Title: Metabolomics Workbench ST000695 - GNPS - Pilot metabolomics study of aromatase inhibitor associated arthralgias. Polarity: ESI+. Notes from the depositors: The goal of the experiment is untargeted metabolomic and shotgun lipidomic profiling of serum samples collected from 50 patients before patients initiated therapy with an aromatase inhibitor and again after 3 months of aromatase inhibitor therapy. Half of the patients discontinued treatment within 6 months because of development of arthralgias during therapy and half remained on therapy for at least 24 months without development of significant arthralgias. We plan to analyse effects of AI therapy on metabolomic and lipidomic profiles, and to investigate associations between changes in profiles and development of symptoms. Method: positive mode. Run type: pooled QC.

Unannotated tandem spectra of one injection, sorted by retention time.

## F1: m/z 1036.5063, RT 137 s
strong (>30%): 531.2750 548.2984 1036.5063
medium (5-30%): 397.2026
weak (<5%): 119.0859 263.1279 307.1198 411.1786 489.2183 547.2693

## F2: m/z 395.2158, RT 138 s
strong (>30%): 195.1232 196.1259 378.3287
medium (5-30%): 89.0612 90.0644 133.0858 134.0896 177.1124 201.0430 313.1676 354.1942 395.2125
weak (<5%): 57.0710 140.9891 151.0949 152.0990 156.9815 158.9956 170.9940 173.0189 178.1154 185.0056 274.9313 295.1929 331.1821 372.2105 377.2004 377.3138

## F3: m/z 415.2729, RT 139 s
strong (>30%): 295.1944 313.2036 355.2174
medium (5-30%): 373.2243
weak (<5%): 98.9753 119.0857 331.2186 373.2481

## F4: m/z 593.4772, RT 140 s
strong (>30%): 593.4739
medium (5-30%): 295.1980 296.1960 399.3074 473.2356 491.2555 552.4332 557.4654 558.4619 575.4626 576.4660
weak (<5%): 59.0613 195.0340 279.2265 339.2421 389.3444 399.2817 403.3557 404.3603 433.3305 462.3669 475.3725 533.2919 533.3503 539.4448 540.4661 551.3236 552.4549

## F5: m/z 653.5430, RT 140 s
strong (>30%): 653.5436
medium (5-30%): 59.0631 295.1975 296.1977 314.2126 552.4332 612.4666
weak (<5%): 123.0922 185.0764 313.2088 331.2146 355.2209 356.2167 397.2262 533.1707 551.4180 551.4363 552.3985 573.4101 593.2648 593.3841 593.4482 593.4758 595.4927 611.4945 633.4279 650.4597 651.4229

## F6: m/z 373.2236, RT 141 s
strong (>30%): 264.2363 295.1925 313.2028 315.1649 338.2794 356.1139 356.2897
medium (5-30%): 59.0638 81.0721 105.0724 110.1037 134.1073 160.9908 162.1371 172.9892 189.0193 246.2313 257.1385 263.2329 313.2239 328.2813 338.3168 355.2116 355.2448
weak (<5%): 71.0873 107.0805 116.9743 149.1364

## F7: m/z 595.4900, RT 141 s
strong (>30%): 401.1930 559.4650 560.4750 577.4830
medium (5-30%): 149.1347 279.2216 279.2444 375.3495 391.3527 405.3757 417.3445 421.3701 435.3461 463.3842 477.3633 477.3942 535.1924 542.4653 578.4724
weak (<5%): 139.1125 263.2349 277.2175 281.2437 316.2073 405.3636 417.3831 553.1870 559.5018

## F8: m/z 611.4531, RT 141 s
strong (>30%): 295.1949 313.2047 551.4309 576.4612 594.4788
medium (5-30%): 279.2306 280.2317 355.2171 558.4684 569.4390 611.4493
weak (<5%): 277.2245 278.2194 294.2563 297.2406 316.2550 331.2132 403.3446 404.3557 417.1582 490.2212 491.2289 509.1328 540.4402 566.2991 575.4744 593.4807 594.3870

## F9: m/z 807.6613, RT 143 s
strong (>30%): 295.1972 313.2064 489.2182 551.4094 551.4360 687.3661 807.6705
medium (5-30%): 184.0729 433.3523 490.2144 490.2375 491.2360 508.2274 519.3983 569.4335 613.4366 649.4080 703.2953 747.4826
weak (<5%): 295.2231 747.5126

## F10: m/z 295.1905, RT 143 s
strong (>30%): 133.0685 158.0497 195.0383 237.0872
medium (5-30%): 56.9679 59.0573 116.9636 116.9715 134.9831 161.1090 189.1320 195.0265 221.1192

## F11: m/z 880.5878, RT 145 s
strong (>30%): 350.3265 531.2737
medium (5-30%): 263.1241 333.2955 548.2979 820.5631 844.5923 880.5847
weak (<5%): 119.0844 151.0934 307.1040 307.1225 333.3110 397.2168 548.3177 562.3256 623.3481 863.5635

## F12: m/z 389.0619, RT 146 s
strong (>30%): 195.0360
medium (5-30%): 116.9686 371.0518 389.0662
weak (<5%): 134.9800 152.9903 329.0096

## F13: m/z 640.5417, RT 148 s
strong (>30%): 640.5445
medium (5-30%): 279.2297 297.2402 435.3410 525.3784 543.3465 559.4595 577.4860 580.2798 595.4852 623.3011
weak (<5%): 184.0735 281.2434 341.1785 391.3588 405.3653 489.1927 506.3629 524.3707 541.4606 543.8483 549.2207 559.5005 567.2164 580.3058 595.5712 605.4728 623.2287

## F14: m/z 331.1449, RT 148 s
strong (>30%): 220.1243 235.1471 331.1475
medium (5-30%): 91.0529 116.9632 149.0242 205.1043 234.1393 237.1680 251.1457 273.0117 281.1128 296.2277 314.1461 314.1578
weak (<5%): 92.0737 119.0833 131.0915 150.0232 193.0372 193.0999 225.0712 236.1205

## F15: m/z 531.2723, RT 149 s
strong (>30%): 119.0854 531.2698
medium (5-30%): 133.0644 263.1310 397.1989 411.1809 472.3149
weak (<5%): 104.1077 135.0828 157.1018 184.0705 235.1428 243.1023 261.1085 279.1261 307.1151 307.1274 341.2989 341.3203 342.3140 411.2013 427.2907 428.2846 471.3114 472.2838 472.3009 524.3855 529.5880

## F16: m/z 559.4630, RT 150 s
strong (>30%): 559.4710
medium (5-30%): 499.2589
weak (<5%): 59.0605 121.1004 127.1099 163.1518 225.1898 231.1750 281.2489 365.3035 506.4537 517.2876 541.4449

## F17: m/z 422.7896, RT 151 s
strong (>30%): 184.0739 296.0534 321.2091 323.2257 422.7910
medium (5-30%): 104.1083 112.9932 136.9292 192.9587 195.1202 222.0178 236.9779 240.0983 339.2211 341.2317 362.2281 379.2573 381.2388 405.2971
weak (<5%): 104.1026 125.0023 208.0002 322.2108 405.3298

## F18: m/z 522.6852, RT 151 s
strong (>30%): 184.0731
medium (5-30%): 104.1070 124.9934 192.9580 339.2896 341.2734 459.2140 504.3291 504.3533 504.4057
weak (<5%): 505.2413

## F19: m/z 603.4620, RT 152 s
strong (>30%): 321.2083 603.4626
medium (5-30%): 339.2225
weak (<5%): 483.2187 585.4924 601.5505

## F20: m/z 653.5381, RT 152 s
strong (>30%): 653.5432
medium (5-30%): 59.0635 636.2915
weak (<5%): 184.0775 371.2249 580.2587 595.4824

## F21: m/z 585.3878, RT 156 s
strong (>30%): 219.1736 220.1771 585.3897
medium (5-30%): 221.1809 371.2274 568.4530
weak (<5%): 89.0604 133.0855 163.1119 164.1145 177.1124 184.0744 195.0373 203.1391 204.1473 205.1484 221.1385 350.1783 372.2299 455.1384 512.2965 525.2061 525.2304 526.3821 527.3762 532.4491 568.3563 583.6021

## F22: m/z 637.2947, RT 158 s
strong (>30%): 581.2424
medium (5-30%): 337.0240 393.0870 525.1800
weak (<5%): 469.1184

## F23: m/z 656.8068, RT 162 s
strong (>30%): 583.2472 639.3102
medium (5-30%): 527.1820 581.2430 582.2460 637.3020
weak (<5%): 337.0231 338.0280 339.0297 393.0892 394.0906 395.0918 470.1140 525.1808 526.1816 638.3044 640.3139 654.3379 656.8101

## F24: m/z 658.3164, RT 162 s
strong (>30%): 641.3151
medium (5-30%): 583.2438 584.2527 585.2550 637.3092 638.3102 639.3126 640.3054
weak (<5%): 339.0310 394.0796 396.0881 459.2826 526.1909 527.1666 528.1732 528.1940 529.1708 529.1971 581.2195 582.2500 582.2714 585.2220 598.2955 637.3506 640.3309 640.3551 654.3384 656.3580

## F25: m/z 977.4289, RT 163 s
strong (>30%): 659.2878 977.4352
medium (5-30%): 581.2428 637.3100 638.3049
weak (<5%): 525.1966 526.1900 639.2870 639.3128 639.3386 655.3352 659.7894 660.2888 660.2992 660.3133 661.2937 667.3029

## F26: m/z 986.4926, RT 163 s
strong (>30%): 637.3060 682.3615 986.4988
medium (5-30%): 581.2416 638.3054 654.3319 659.2823 660.2863 675.2749 676.2533
weak (<5%): 654.3611 659.3199 676.2871 677.2580 683.3621

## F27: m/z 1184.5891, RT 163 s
strong (>30%): 531.2745 1184.5972
medium (5-30%): 548.2999 637.3036
weak (<5%): 119.0867 307.1190 397.2005 411.1788 654.3341

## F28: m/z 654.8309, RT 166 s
strong (>30%): 581.2407 637.3021
medium (5-30%): 337.0239 393.0862 525.1794 582.2460 638.3101
weak (<5%): 469.1170 526.1802 635.2614

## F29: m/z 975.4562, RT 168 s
strong (>30%): 637.3035 638.3082 659.2843 975.4629
medium (5-30%): 581.2435 582.2408 639.3179 654.3292 655.3348 660.2867
weak (<5%): 337.0249 338.1572 393.0856 525.1692 525.1923 583.2523 635.2663 637.3533 639.2880 640.2959 657.1756 682.3461 966.4459 966.9443

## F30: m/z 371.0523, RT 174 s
strong (>30%): 59.0617 116.9644 195.0375 371.0539
medium (5-30%): 232.9880 250.9886 268.9474 310.9906 311.0070 311.0180 329.0116 329.0228 353.0429 353.3340 355.0818
weak (<5%): 95.0905 134.9795 148.8909 159.0146 184.8640 266.9934 292.9901
